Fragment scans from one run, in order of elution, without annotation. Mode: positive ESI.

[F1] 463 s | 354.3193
mz,intensity
93.034,9
95.014,10
117.073,26
131.087,11
147.085,13
163.118,7
167.110,8
313.292,25
314.296,9
331.305,74
332.301,19
333.303,11
349.313,19
354.318,100

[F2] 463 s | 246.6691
mz,intensity
124.087,15
126.004,8
138.068,8
168.988,10
177.019,7
185.131,11
187.114,9
194.132,9
203.144,12
212.142,58
220.076,8
221.148,100
223.867,8
230.143,10

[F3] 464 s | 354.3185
mz,intensity
75.026,8
77.003,4
93.035,8
95.016,6
117.071,5
131.069,4
131.087,9
135.084,8
313.293,17
331.304,67
332.308,19
349.310,14
350.318,6
354.318,100

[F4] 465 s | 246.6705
mz,intensity
106.076,5
124.086,7
173.986,6
188.925,7
190.116,6
194.112,6
198.763,6
198.993,6
203.154,9
212.146,41
221.149,100
224.154,8
230.155,13
231.163,7

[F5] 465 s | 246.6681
mz,intensity
124.084,6
148.116,5
152.989,6
169.025,9
184.871,9
194.136,5
198.133,6
207.132,7
212.145,52
213.144,7
221.150,100
222.150,7
224.149,9
233.157,12

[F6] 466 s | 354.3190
mz,intensity
75.024,7
77.005,5
93.036,5
95.014,6
117.071,11
131.089,5
147.083,6
313.290,13
331.260,5
331.302,84
332.305,20
333.305,6
349.309,10
354.320,100

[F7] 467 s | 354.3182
mz,intensity
75.025,5
77.006,10
93.036,4
95.015,5
117.073,4
129.072,3
131.087,12
313.292,23
314.296,7
331.303,90
332.303,23
349.312,13
350.312,8
354.319,100

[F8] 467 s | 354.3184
mz,intensity
75.027,7
77.006,9
107.053,5
117.072,15
131.087,6
135.084,6
313.294,11
314.300,5
331.219,6
331.305,86
332.308,24
349.315,21
350.317,7
354.318,100

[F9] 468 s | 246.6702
mz,intensity
80.945,6
83.021,6
124.071,6
134.976,6
162.971,7
194.133,7
203.143,21
211.139,7
212.140,44
214.867,7
221.149,100
223.820,7
229.043,6
233.158,11

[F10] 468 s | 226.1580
mz,intensity
140.996,10
169.101,7
179.979,9
180.014,7
181.953,7
194.131,9
202.131,8
207.134,9
212.142,39
212.197,8
220.148,10
221.150,100
222.153,22
223.972,7

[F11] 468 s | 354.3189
mz,intensity
75.025,10
77.005,11
95.014,14
99.065,5
107.052,6
131.088,9
147.085,6
161.099,4
313.296,12
331.302,82
332.306,15
349.313,12
350.318,5
354.319,100

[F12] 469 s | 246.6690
mz,intensity
95.082,9
121.029,8
124.084,18
177.050,9
183.176,9
194.136,9
203.141,14
203.889,10
207.134,10
212.145,47
212.822,11
213.152,12
221.151,100
223.142,9

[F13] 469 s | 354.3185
mz,intensity
75.025,11
77.003,7
93.037,10
95.018,11
99.062,6
113.080,6
131.089,16
209.165,7
313.291,20
314.293,8
331.303,93
332.305,23
349.309,11
354.321,100

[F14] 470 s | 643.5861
mz,intensity
137.010,9
153.006,15
155.020,16
171.014,29
359.291,2
391.310,16
392.305,8
414.321,2
478.349,4
482.308,2
515.419,4
515.920,6
516.431,5
643.587,100

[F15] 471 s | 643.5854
mz,intensity
121.013,7
137.008,16
138.012,3
153.003,8
155.018,10
170.962,3
171.016,33
172.016,11
391.309,20
392.309,8
393.305,3
515.922,4
599.359,4
643.589,100

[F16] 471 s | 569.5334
mz,intensity
75.031,4
117.033,4
213.958,4
239.159,4
239.238,4
254.164,8
313.294,6
317.251,4
394.885,4
402.303,4
423.958,5
526.923,4
566.281,4
569.534,100

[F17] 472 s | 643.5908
mz,intensity
137.008,8
153.004,3
154.001,3
155.020,10
171.014,16
172.014,8
173.007,5
207.008,3
387.171,3
391.310,22
392.313,11
393.308,3
515.926,6
643.591,100

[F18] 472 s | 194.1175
mz,intensity
107.051,7
133.096,9
135.041,6
152.992,6
168.948,7
171.003,9
188.964,7
189.066,7
194.119,100

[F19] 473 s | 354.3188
mz,intensity
75.027,6
77.005,4
93.037,10
95.016,4
99.062,8
117.073,19
131.088,6
147.084,7
313.292,15
331.303,81
332.307,22
349.314,14
350.305,4
354.319,100

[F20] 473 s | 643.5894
mz,intensity
118.997,5
137.008,15
137.032,5
153.003,24
155.019,28
171.015,61
172.014,9
173.010,6
193.148,5
348.735,5
391.307,32
392.307,10
515.933,9
643.591,100

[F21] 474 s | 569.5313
mz,intensity
82.945,5
127.038,5
127.095,13
131.090,6
138.135,5
226.062,6
249.147,7
254.743,7
275.130,5
295.287,5
401.801,13
475.401,5
550.856,5
569.533,100

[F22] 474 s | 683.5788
mz,intensity
353.229,3
353.286,100
354.285,23
359.248,3
359.286,9
359.784,3
368.290,9
434.882,3
515.425,20
515.930,19
516.429,5
516.938,5
517.928,5
681.476,3

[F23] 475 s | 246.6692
mz,intensity
164.991,14
168.922,8
203.144,6
205.085,8
209.049,8
212.083,8
212.146,60
221.149,100
222.152,6
224.151,8
228.069,5
230.132,5
233.155,14
245.118,10

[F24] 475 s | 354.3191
mz,intensity
75.026,10
77.006,7
95.016,12
107.052,5
111.064,4
117.073,13
131.089,13
149.101,7
313.288,9
331.303,76
332.307,22
349.314,10
350.312,6
354.319,100

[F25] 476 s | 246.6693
mz,intensity
124.089,19
128.953,9
152.990,9
156.090,10
165.117,11
185.133,13
203.140,16
211.191,12
212.148,24
215.148,19
221.151,100
221.992,11
224.154,9
245.143,9

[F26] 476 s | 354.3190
mz,intensity
75.023,8
77.006,17
95.016,26
107.052,9
117.073,13
131.089,22
145.101,8
147.083,13
295.280,12
313.294,20
331.304,98
332.308,25
349.310,31
354.319,100

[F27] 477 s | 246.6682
mz,intensity
95.017,10
95.086,12
124.084,18
167.045,7
181.112,8
194.136,14
212.144,86
214.077,9
216.914,11
221.149,100
222.153,12
228.882,8
232.883,5
235.166,10

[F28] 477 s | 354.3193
mz,intensity
75.026,12
77.005,18
95.015,9
99.062,7
113.078,6
117.072,21
131.088,13
145.104,9
147.083,7
313.293,15
331.303,91
332.304,22
349.319,15
354.319,100

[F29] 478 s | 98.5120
mz,intensity
79.013,53
87.005,100
88.005,60
97.008,44

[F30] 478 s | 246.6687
mz,intensity
80.953,9
86.029,9
124.090,7
130.981,7
188.098,8
193.121,10
203.121,10
203.143,19
212.145,24
212.171,9
221.152,100
222.149,12
232.970,9
245.113,8

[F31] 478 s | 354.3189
mz,intensity
77.004,6
95.016,7
117.071,12
131.090,13
135.083,6
147.085,5
313.294,10
331.266,6
331.301,75
332.307,30
333.303,7
349.318,11
350.314,9
354.320,100

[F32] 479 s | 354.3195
mz,intensity
75.025,4
77.004,5
95.015,10
107.051,8
117.071,9
121.066,7
131.089,10
147.082,10
149.098,8
313.291,17
331.303,76
332.305,21
349.310,10
354.318,100

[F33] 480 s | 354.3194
mz,intensity
75.026,7
76.026,5
77.005,14
93.036,7
95.017,16
117.073,16
131.089,23
149.100,5
313.293,15
331.302,67
332.305,22
333.307,5
349.315,12
354.319,100

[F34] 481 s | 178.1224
mz,intensity
119.046,11
171.949,10
178.125,100

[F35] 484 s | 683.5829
mz,intensity
353.284,100
354.286,25
355.280,9
359.283,9
359.788,4
368.290,16
368.787,6
369.287,3
515.423,19
515.891,4
515.934,18
516.431,3
536.433,5
643.580,4

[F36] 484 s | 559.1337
mz,intensity
225.050,8
231.155,4
240.152,6
297.083,4
301.060,8
357.069,4
358.078,4
372.107,4
373.102,8
373.193,5
390.781,4
419.016,4
479.402,5
559.133,100

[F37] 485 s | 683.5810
mz,intensity
191.150,3
221.157,4
242.145,4
353.217,4
353.286,100
354.291,28
355.287,10
359.282,12
359.787,4
368.282,4
369.296,6
370.290,4
515.426,15
515.937,11

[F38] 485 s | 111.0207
mz,intensity
87.005,100
89.003,18
96.009,82
96.049,6
97.010,35
106.014,65
109.012,14

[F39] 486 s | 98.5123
mz,intensity
96.010,100

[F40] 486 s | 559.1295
mz,intensity
154.986,4
198.868,4
223.065,4
224.061,9
267.184,5
287.006,5
300.066,5
300.095,4
301.066,5
326.126,5
373.109,7
396.298,4
557.346,6
559.135,100

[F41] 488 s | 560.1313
mz,intensity
98.921,9
227.032,11
233.073,12
250.117,9
301.068,11
317.086,11
326.916,8
350.263,8
361.025,8
375.095,24
518.678,8
527.267,9
557.427,8
560.134,100

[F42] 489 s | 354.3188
mz,intensity
75.026,11
77.003,5
85.103,4
99.061,4
117.073,13
131.090,15
147.084,5
313.291,22
314.297,7
331.303,85
332.304,17
333.306,4
349.315,16
354.319,100

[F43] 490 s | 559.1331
mz,intensity
133.106,6
193.191,5
222.011,8
223.064,11
237.142,6
237.171,6
292.836,5
350.945,5
371.092,5
373.100,15
393.294,5
439.312,6
468.265,5
559.135,100

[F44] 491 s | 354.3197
mz,intensity
75.025,8
77.005,8
93.037,7
95.016,6
131.088,9
135.082,5
147.084,6
149.100,8
313.293,18
331.304,79
332.307,19
349.313,13
350.315,7
354.319,100

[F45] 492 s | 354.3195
mz,intensity
75.024,10
77.004,10
95.016,8
113.078,8
117.073,12
131.087,13
147.082,10
149.101,8
313.290,10
331.302,100
332.307,20
333.300,7
349.316,11
354.319,94

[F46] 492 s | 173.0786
mz,intensity
96.082,16
130.064,7
132.931,8
143.966,11
148.946,6
149.944,7
168.952,5
173.078,100

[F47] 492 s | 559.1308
mz,intensity
132.045,8
198.990,9
207.053,11
231.156,11
274.025,9
274.927,9
325.156,9
361.897,9
369.141,9
372.155,9
373.107,23
442.319,9
556.102,11
559.131,100

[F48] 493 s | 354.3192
mz,intensity
75.025,12
77.006,9
93.036,5
95.015,10
107.050,5
111.117,7
117.073,16
131.089,18
313.293,16
331.303,77
332.303,20
333.303,6
349.313,15
354.320,100

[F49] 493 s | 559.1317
mz,intensity
184.957,11
208.960,13
226.065,11
226.957,12
252.156,11
258.155,12
284.907,11
301.059,27
357.075,16
371.100,14
373.093,26
375.097,11
392.300,12
559.133,100

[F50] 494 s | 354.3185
mz,intensity
75.026,12
77.006,13
95.014,7
99.063,5
117.072,11
131.088,6
147.084,12
313.290,12
314.294,6
331.302,100
332.301,15
349.316,6
350.314,7
354.319,82

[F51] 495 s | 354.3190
mz,intensity
75.025,5
93.036,5
95.016,5
107.054,4
117.072,4
125.134,4
131.089,15
147.084,5
313.292,15
331.305,64
332.304,14
349.316,15
350.316,5
354.319,100

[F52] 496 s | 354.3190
mz,intensity
75.026,9
77.005,6
83.087,5
95.014,10
117.073,16
121.075,5
131.090,7
147.082,4
313.296,20
331.301,93
332.305,26
333.309,6
349.314,16
354.318,100

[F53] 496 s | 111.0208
mz,intensity
88.022,50
90.948,14
96.013,39
97.009,30
97.026,32
99.012,56
100.013,38
106.013,67
109.019,100

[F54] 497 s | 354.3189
mz,intensity
75.026,4
95.015,11
97.102,5
117.072,6
131.087,8
135.085,4
149.098,6
313.294,25
314.299,6
331.251,6
331.304,81
332.306,29
349.311,18
354.319,100

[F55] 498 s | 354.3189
mz,intensity
75.025,9
77.005,8
93.036,4
95.015,4
117.076,8
131.088,7
295.268,3
313.290,12
314.299,3
331.304,60
332.304,24
333.305,7
349.317,8
354.320,100

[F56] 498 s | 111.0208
mz,intensity
88.024,54
96.006,9
97.029,48
99.013,51
100.011,39
100.036,24
106.017,65
109.016,100
109.133,25

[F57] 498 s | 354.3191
mz,intensity
75.025,6
95.016,10
99.064,4
113.030,4
117.071,5
121.070,5
131.090,18
147.086,7
313.291,18
331.304,70
332.304,15
333.314,4
349.314,20
354.318,100

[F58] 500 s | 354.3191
mz,intensity
75.023,4
77.004,5
95.016,13
107.050,4
117.074,9
131.089,6
135.083,5
147.081,8
149.099,4
313.289,14
331.303,67
332.305,19
349.314,16
354.318,100

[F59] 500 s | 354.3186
mz,intensity
77.005,12
93.033,11
95.016,11
113.077,9
117.074,16
131.088,11
135.086,7
149.097,11
313.292,15
314.299,10
331.302,100
332.304,26
349.311,13
354.319,88

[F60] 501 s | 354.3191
mz,intensity
75.026,5
77.006,11
95.017,8
111.062,4
117.074,10
131.091,4
147.085,7
251.270,4
295.275,4
313.289,13
331.302,89
332.306,17
349.315,15
354.317,100

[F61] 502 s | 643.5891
mz,intensity
121.014,7
137.009,9
152.985,5
153.001,7
155.015,7
157.002,4
171.014,66
172.015,7
207.096,4
391.304,32
392.308,8
393.304,4
624.924,3
643.590,100

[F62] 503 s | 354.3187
mz,intensity
75.026,6
79.021,5
95.016,14
117.074,8
121.067,5
131.089,15
147.085,7
313.293,12
331.303,72
332.306,16
333.310,5
349.311,13
350.309,5
354.319,100

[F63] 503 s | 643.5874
mz,intensity
121.011,5
137.007,10
153.005,10
155.021,8
155.936,2
156.018,3
171.014,35
172.016,8
189.025,2
347.231,2
391.308,28
392.311,6
407.300,4
643.587,100

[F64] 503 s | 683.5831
mz,intensity
171.013,5
212.142,2
233.138,4
353.285,100
354.288,29
355.281,4
359.285,6
359.786,4
368.288,7
368.790,7
515.430,10
515.932,17
516.425,5
643.583,5

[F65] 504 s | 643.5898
mz,intensity
121.013,6
137.008,15
139.004,4
153.002,4
155.019,7
171.014,17
173.007,5
315.233,3
391.309,23
392.310,7
393.308,3
440.880,3
515.413,3
643.588,100

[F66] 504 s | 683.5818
mz,intensity
353.284,100
354.287,27
355.297,4
359.285,6
359.784,3
368.288,8
368.789,4
369.285,3
515.427,19
515.928,13
516.431,6
516.913,5
517.432,3
643.584,3

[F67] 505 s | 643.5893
mz,intensity
121.014,3
137.007,7
153.005,13
154.005,2
155.022,8
171.013,17
172.013,8
173.015,3
325.870,2
333.190,2
391.304,25
392.307,5
393.305,2
643.591,100

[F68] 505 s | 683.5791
mz,intensity
350.788,3
353.285,100
354.286,27
355.288,4
359.288,5
359.780,2
359.946,2
368.285,8
368.787,4
515.427,4
515.928,11
516.386,3
536.428,4
644.610,3

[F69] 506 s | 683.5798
mz,intensity
353.284,100
354.287,17
355.289,3
359.288,4
359.785,3
360.283,3
368.285,8
368.792,3
515.424,15
515.929,13
516.433,9
522.901,2

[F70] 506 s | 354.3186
mz,intensity
75.027,4
77.006,9
93.036,5
113.076,6
117.072,7
131.087,13
147.084,7
149.100,9
313.293,14
331.302,92
332.308,27
333.303,5
349.313,20
354.319,100

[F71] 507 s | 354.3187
mz,intensity
75.021,5
77.004,5
95.017,6
117.072,9
125.062,3
131.091,10
147.080,6
313.293,13
331.303,75
332.299,13
333.307,7
349.313,10
350.306,4
354.319,100

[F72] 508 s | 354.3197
mz,intensity
75.027,8
77.005,8
95.015,8
117.074,9
131.091,13
147.083,6
149.097,4
275.245,5
313.295,13
331.304,82
332.303,10
349.313,14
350.318,4
354.318,100

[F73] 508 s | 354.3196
mz,intensity
75.026,8
77.005,6
79.021,4
95.016,12
99.061,4
117.071,7
131.091,9
147.085,5
313.292,21
314.296,7
331.302,86
332.306,28
349.317,13
354.318,100

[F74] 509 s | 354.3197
mz,intensity
77.004,5
89.038,5
93.036,6
95.015,9
113.024,6
117.073,14
145.108,5
313.292,18
314.297,6
331.302,90
332.305,21
333.309,6
349.316,21
354.320,100

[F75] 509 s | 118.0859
mz,intensity
116.974,13
117.937,8
117.958,6
117.992,4
118.087,100

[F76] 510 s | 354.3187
mz,intensity
75.026,12
93.036,7
96.019,5
113.028,4
117.075,9
131.091,14
135.086,5
147.086,9
313.292,16
331.302,74
332.309,13
333.298,6
349.312,7
354.320,100

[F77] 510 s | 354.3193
mz,intensity
75.026,15
95.016,9
107.051,7
117.074,14
121.067,11
131.089,16
147.083,10
149.100,12
313.291,19
331.304,77
332.304,26
333.300,8
349.313,17
354.316,100

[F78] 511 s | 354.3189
mz,intensity
75.025,10
77.005,8
95.016,13
107.052,5
117.073,10
131.089,12
147.084,10
313.293,24
331.303,82
332.308,24
333.306,8
349.311,13
350.314,6
354.318,100

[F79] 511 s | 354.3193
mz,intensity
75.026,11
77.005,10
83.084,4
95.015,5
117.075,10
131.088,9
147.083,6
313.291,12
331.303,91
332.304,17
333.302,4
349.313,10
350.314,4
354.320,100

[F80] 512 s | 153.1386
mz,intensity
111.054,10
153.139,100

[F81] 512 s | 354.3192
mz,intensity
75.026,14
77.004,7
95.016,11
107.052,6
117.073,13
131.089,10
147.082,10
313.292,11
331.304,100
332.306,32
333.299,5
349.311,21
350.324,7
354.317,99

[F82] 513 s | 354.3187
mz,intensity
75.026,6
77.005,6
95.015,9
97.101,5
117.072,8
131.090,7
147.086,6
313.295,13
314.292,5
331.301,89
332.304,12
349.313,15
350.319,6
354.318,100

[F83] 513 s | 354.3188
mz,intensity
77.004,8
95.015,4
97.100,3
117.073,4
131.091,5
135.083,4
147.084,6
313.290,15
331.306,70
332.307,17
333.311,5
349.313,14
350.299,3
354.320,100

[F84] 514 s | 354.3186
mz,intensity
75.026,14
77.005,13
93.037,15
95.017,13
97.045,7
117.073,11
131.090,14
135.082,6
147.081,7
313.294,14
331.302,85
332.304,22
349.319,14
354.319,100

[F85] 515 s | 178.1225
mz,intensity
119.050,25
126.896,6
132.969,11
171.949,9
178.125,100

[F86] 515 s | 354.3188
mz,intensity
75.026,9
77.005,11
93.037,9
95.015,6
113.023,5
117.073,6
121.067,5
131.089,8
313.294,17
331.303,70
332.305,12
349.312,8
350.326,6
354.319,100

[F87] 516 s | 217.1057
mz,intensity
116.004,14
133.931,12
135.928,6
151.936,9
153.937,5
162.100,7
169.952,6
172.125,15
174.959,6
194.978,8
213.011,10
217.107,100

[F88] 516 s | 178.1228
mz,intensity
119.047,8
120.050,15
136.091,8
141.960,8
150.914,7
178.125,100

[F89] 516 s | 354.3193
mz,intensity
75.028,6
77.006,11
95.013,6
113.079,4
131.090,18
147.082,6
149.100,8
159.124,5
163.115,4
313.296,13
331.303,81
332.306,18
349.319,17
354.318,100

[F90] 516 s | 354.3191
mz,intensity
77.003,7
97.046,7
117.073,11
131.091,19
135.081,10
145.097,6
149.095,7
313.291,19
314.296,9
331.305,77
332.306,32
349.313,16
350.320,8
354.321,100

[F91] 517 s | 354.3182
mz,intensity
75.025,10
77.004,8
93.036,5
95.015,4
107.053,4
117.072,6
131.089,8
135.082,6
313.294,12
331.303,64
332.305,23
333.307,4
349.315,11
354.318,100

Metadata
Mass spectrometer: maXis
Run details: run type: blank
Project: CalTech murine model autism study
MassIVE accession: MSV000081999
